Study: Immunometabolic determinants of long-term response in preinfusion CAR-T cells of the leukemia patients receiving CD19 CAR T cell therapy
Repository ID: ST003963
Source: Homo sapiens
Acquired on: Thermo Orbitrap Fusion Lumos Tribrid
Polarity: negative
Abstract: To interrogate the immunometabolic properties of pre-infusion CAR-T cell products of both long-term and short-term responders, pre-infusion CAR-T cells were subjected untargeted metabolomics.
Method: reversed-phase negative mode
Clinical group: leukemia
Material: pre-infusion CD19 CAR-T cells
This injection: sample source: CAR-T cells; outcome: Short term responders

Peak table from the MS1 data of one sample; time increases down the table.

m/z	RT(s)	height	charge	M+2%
337.030	709	1.6e5	-	-
502.998	709	1.6e5	-	-
289.012	709	1.6e5	-	-
325.011	709	1.6e5	-	-
306.984	709	1.6e5	-	-
452.982	709	1.6e5	-	-
287.013	709	1.5e5	-	-
532.988	709	1.5e5	-	-
496.989	709	1.5e5	-	-
419.016	709	1.5e5	-	-
464.983	709	1.5e5	-	-
528.995	709	1.5e5	-	-
370.980	709	1.4e5	-	-
486.878	709	1.4e5	-	-
527.036	709	1.4e5	-	-
551.017	709	1.3e5	-	-
439.022	709	1.3e5	-	-
449.024	709	1.3e5	-	-
199.008	709	1.3e5	-	-
337.011	709	1.3e5	-	-
185.003	709	1.3e5	-	-
504.995	709	1.3e5	-	-
488.983	709	1.3e5	-	-
367.021	709	1.3e5	-	-
418.980	709	1.3e5	-	-
435.027	709	1.2e5	-	-
543.031	709	1.2e5	-	-
597.000	709	1.2e5	-	-
159.008	709	1.2e5	-	-
567.012	709	1.2e5	-	-
507.029	709	1.2e5	-	-
173.004	709	1.1e5	-	-
478.980	709	1.1e5	-	-
327.008	709	1.1e5	-	-
420.978	709	1.1e5	-	-
432.977	709	9.6e4	-	-
524.982	709	8.9e4	-	-
149.995	709	8.7e4	-	-
665.007	709	8.7e4	-	-
426.985	710	2.7e5	-	-
346.997	710	2.2e5	-	-
437.007	710	2.1e5	-	-
350.126	710	2.1e5	-	-
422.991	710	2.1e5	-	-
424.989	710	2.0e5	-	-
397.012	710	1.9e5	-	-
212.998	710	1.7e5	-	-
262.995	710	1.6e5	-	-
429.019	710	1.6e5	-	-
462.986	710	1.5e5	-	-
487.004	710	1.4e5	-	-
579.011	710	1.4e5	-	-
330.984	710	1.4e5	-	-
542.991	710	1.3e5	-	-
445.032	710	1.2e5	-	-
126.905	710	1.1e5	-	-
132.991	710	1.1e5	-	-
175.000	710	1.0e5	-	-
521.027	710	9.0e4	-	-
567.031	710	8.6e4	-	-
359.016	710	8.4e4	-	-
413.006	710	3.1e5	-	-
415.004	710	3.1e5	-	-
483.010	710	2.8e5	-	-
398.991	710	2.8e5	-	-
513.020	710	2.5e5	-	-
437.024	710	2.5e5	-	-
471.010	710	2.4e5	-	-
296.981	710	2.2e5	-	-
453.000	710	2.1e5	-	-
402.985	710	2.1e5	-	-
355.021	710	2.0e5	-	-
492.995	710	2.0e5	-	-
549.002	710	2.0e5	-	-
555.010	710	1.8e5	-	-
615.011	710	1.8e5	-	-
627.031	710	1.8e5	-	-
537.020	710	1.8e5	-	-
375.009	710	1.7e5	-	-
314.991	710	1.7e5	-	-
525.001	710	1.7e5	-	-
286.977	710	1.7e5	-	-
290.989	710	1.6e5	-	-
333.018	710	1.6e5	-	-
547.023	710	1.6e5	-	-
280.986	710	1.5e5	-	-
603.012	710	1.5e5	-	-
519.028	710	1.5e5	-	-
416.982	710	1.5e5	-	-
523.024	710	1.4e5	-	-
474.986	710	1.4e5	-	-
380.982	710	1.4e5	-	-
501.037	710	1.4e5	-	-
589.015	710	1.3e5	-	-
552.995	710	1.3e5	-	-
499.023	710	1.3e5	-	-
564.994	710	1.2e5	-	-
476.983	710	1.2e5	-	-
511.023	710	1.2e5	-	-
466.980	710	1.2e5	-	-
566.992	710	1.2e5	-	-
270.981	710	1.1e5	-	-
534.985	710	1.1e5	-	-
406.980	710	1.1e5	-	-
384.976	710	1.0e5	-	-
253.010	710	1.0e5	-	-
617.028	710	1.0e5	-	-
477.038	710	8.8e4	-	-
637.013	710	8.8e4	-	-
473.007	711	3.5e5	-	-
434.992	711	2.9e5	-	-
323.014	711	2.8e5	-	-
220.985	711	2.8e5	-	-
421.013	711	2.6e5	-	-
403.003	711	2.6e5	-	-
286.996	711	2.5e5	-	-
533.007	711	2.5e5	-	-
331.002	711	2.4e5	-	-
118.993	711	2.4e5	-	-
202.122	711	2.3e5	-	-
202.038	711	2.3e5	-	-
146.988	711	2.3e5	-	-
273.017	711	2.2e5	-	-
503.017	711	2.1e5	-	-
553.014	711	1.9e5	-	-
457.013	711	1.8e5	-	-
517.013	711	1.8e5	-	-
550.998	711	1.8e5	-	-
538.998	711	1.8e5	-	-
526.999	711	1.8e5	-	-
581.008	711	1.8e5	-	-
497.026	711	1.8e5	-	-
450.986	711	1.7e5	-	-
559.005	711	1.6e5	-	-
530.992	711	1.6e5	-	-
573.001	711	1.6e5	-	-
494.992	711	1.6e5	-	-
254.988	711	1.6e5	-	-
475.023	711	1.5e5	-	-
585.021	711	1.5e5	-	-
202.154	711	1.4e5	-	-
283.138	711	1.3e5	-	-
293.005	711	1.3e5	-	-
623.018	711	1.2e5	-	-
365.024	711	1.2e5	-	-
461.026	711	1.1e5	-	-
473.026	711	1.0e5	-	-
598.998	711	1.0e5	-	-
162.999	712	3.2e5	-	-
168.990	712	2.6e5	-	-
445.013	712	2.3e5	-	-
509.008	712	2.1e5	-	-
229.901	712	2.0e5	-	-
447.135	712	1.8e5	-	-
258.982	712	1.7e5	-	-
231.006	712	1.6e5	-	-
577.015	712	1.5e5	-	-
498.985	712	1.3e5	-	-
459.028	712	1.2e5	-	-
500.982	712	1.1e5	-	-
481.031	712	8.8e4	-	-
541.014	713	2.4e5	-	-
516.995	713	2.0e5	-	-
518.992	713	1.8e5	-	-
571.005	713	1.6e5	-	-
577.034	713	1.5e5	-	-
555.030	713	1.3e5	-	-
440.983	713	1.3e5	-	-
549.020	713	1.3e5	-	-
851.037	713	1.2e5	-	-
479.035	713	1.1e5	-	-
473.284	713	1.0e5	-	-
357.017	713	1.0e5	-	-
520.988	713	1.0e5	-	-
478.998	713	2.3e5	-	-
415.022	713	2.3e5	-	-
645.022	713	2.0e5	-	-
545.027	713	2.0e5	-	-
569.026	713	1.8e5	-	-
238.995	713	1.8e5	-	-
759.031	713	1.8e5	-	-
248.997	713	1.7e5	-	-
561.002	713	1.7e5	-	-
513.000	713	1.7e5	-	-
438.986	713	1.7e5	-	-
486.985	713	1.6e5	-	-
212.911	713	1.6e5	-	-
539.018	713	1.5e5	-	-
540.995	713	1.5e5	-	-
508.988	713	1.5e5	-	-
609.002	713	1.4e5	-	-
472.988	713	1.4e5	-	-
393.019	713	1.4e5	-	-
595.003	713	1.4e5	-	-
121.944	713	1.3e5	-	-
485.026	713	1.3e5	-	-
427.022	713	1.3e5	-	-
490.978	713	1.2e5	-	-
312.976	713	1.2e5	-	-
509.026	713	1.2e5	-	-
